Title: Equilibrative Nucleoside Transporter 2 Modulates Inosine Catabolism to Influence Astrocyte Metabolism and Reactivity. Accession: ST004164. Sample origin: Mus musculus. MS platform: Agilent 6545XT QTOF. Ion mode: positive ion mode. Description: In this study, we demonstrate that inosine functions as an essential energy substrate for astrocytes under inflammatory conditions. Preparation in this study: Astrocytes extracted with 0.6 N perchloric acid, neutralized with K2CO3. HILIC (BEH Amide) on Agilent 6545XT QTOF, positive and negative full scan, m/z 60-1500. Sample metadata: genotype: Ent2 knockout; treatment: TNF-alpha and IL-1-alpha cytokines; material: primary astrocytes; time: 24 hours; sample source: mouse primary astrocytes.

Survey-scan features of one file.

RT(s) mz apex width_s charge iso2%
140 307.044 1.3e3 13 - -
140 101.060 5.7e2 22 - -
140 359.127 4.6e2 11 - -
140 157.043 2.7e2 4 - -
141 395.089 1.0e3 9 - -
141 170.128 5.9e2 2 - -
141 195.122 4.7e2 34 - -
141 241.025 4.6e2 4 - -
141 169.132 3.3e2 4 - -
141 100.040 1.3e3 5 - -
141 104.071 1.1e3 12 - -
141 222.085 1.1e3 4 - -
141 168.011 9.3e2 4 - -
141 228.098 8.8e2 4 - -
141 219.043 8.1e2 5 - -
141 173.074 6.1e2 4 - -
141 102.001 6.0e2 3 - -
141 173.038 5.1e2 3 - -
141 162.021 4.5e2 4 - -
141 110.060 4.3e2 8 - -
141 545.144 3.8e2 2 - -
142 246.067 1.6e3 4 - -
142 306.049 1.2e3 5 - -
142 250.080 1.1e3 5 - -
142 213.032 1.0e3 5 - -
142 98.006 8.3e2 4 - -
142 322.023 8.0e2 4 - -
142 127.075 5.8e2 19 - -
142 377.184 4.9e2 3 - -
142 391.284 4.6e2 18 - -
142 266.074 4.6e2 7 - -
142 206.090 4.6e2 3 - -
142 85.065 4.5e2 20 - -
142 267.040 4.3e2 3 - -
142 324.009 4.2e2 4 - -
142 188.037 4.1e2 4 - -
142 118.123 3.9e2 16 - -
142 102.091 3.8e2 7 - -
142 215.138 3.6e2 5 - -
142 140.102 3.2e2 4 - -
142 140.016 3.0e2 2 - -
142 114.066 1.6e3 20 - -
142 128.016 1.1e3 5 - -
142 101.071 7.5e2 5 - -
142 247.057 6.6e2 4 - -
142 126.001 6.2e2 5 - -
142 156.139 4.7e2 23 - -
142 233.057 4.0e2 4 - -
142 126.055 4.0e2 10 - -
142 216.080 3.9e2 3 - -
142 155.108 2.9e2 10 - -
143 159.059 7.4e2 3 - -
143 113.059 7.3e2 20 - -
143 95.024 4.3e2 6 - -
143 143.117 3.7e2 11 - -
143 129.066 3.4e2 3 - -
143 226.180 3.4e2 5 - -
143 109.076 1.4e3 11 - -
143 223.021 1.3e3 4 - -
143 184.097 6.6e2 4 - -
143 425.362 5.5e2 19 - -
143 196.143 4.5e2 27 - -
143 197.176 4.0e2 6 - -
143 324.091 3.6e2 2 - -
143 209.102 3.6e2 3 - -
143 141.091 3.5e2 9 - -
144 90.055 1.5e3 3 - -
144 202.107 1.2e3 4 - -
144 231.084 7.0e2 5 - -
144 128.070 6.6e2 19 - -
144 82.998 4.9e2 20 - -
144 87.044 4.8e2 7 - -
144 234.091 4.1e2 11 - -
144 144.927 1.2e3 10 - -
144 89.060 4.1e2 16 - -
145 103.039 4.5e2 14 - -
145 98.975 1.2e3 28 - -
145 100.076 8.4e2 9 - -
145 193.120 7.6e2 8 - -
145 134.082 5.9e2 8 - -
145 183.087 3.8e2 2 - -
146 160.901 4.6e2 9 - -
147 335.106 1.0e3 4 - -
147 143.027 4.6e2 5 - -
148 233.059 4.1e2 3 - -
148 113.115 4.0e2 15 - -
148 209.053 3.4e2 3 - -
148 169.061 4.4e2 3 - -
149 292.096 6.7e2 3 - -
149 519.381 5.3e2 14 - -
149 156.030 4.3e2 3 - -
149 372.248 3.3e2 3 - -
149 262.002 9.6e2 5 - -
149 281.988 5.8e2 7 - -
149 162.013 5.8e2 4 - -
149 69.070 4.9e2 8 - -
149 128.126 4.3e2 11 - -
149 155.026 3.9e2 3 - -
149 132.077 3.8e2 3 - -
149 172.181 3.5e2 5 - -
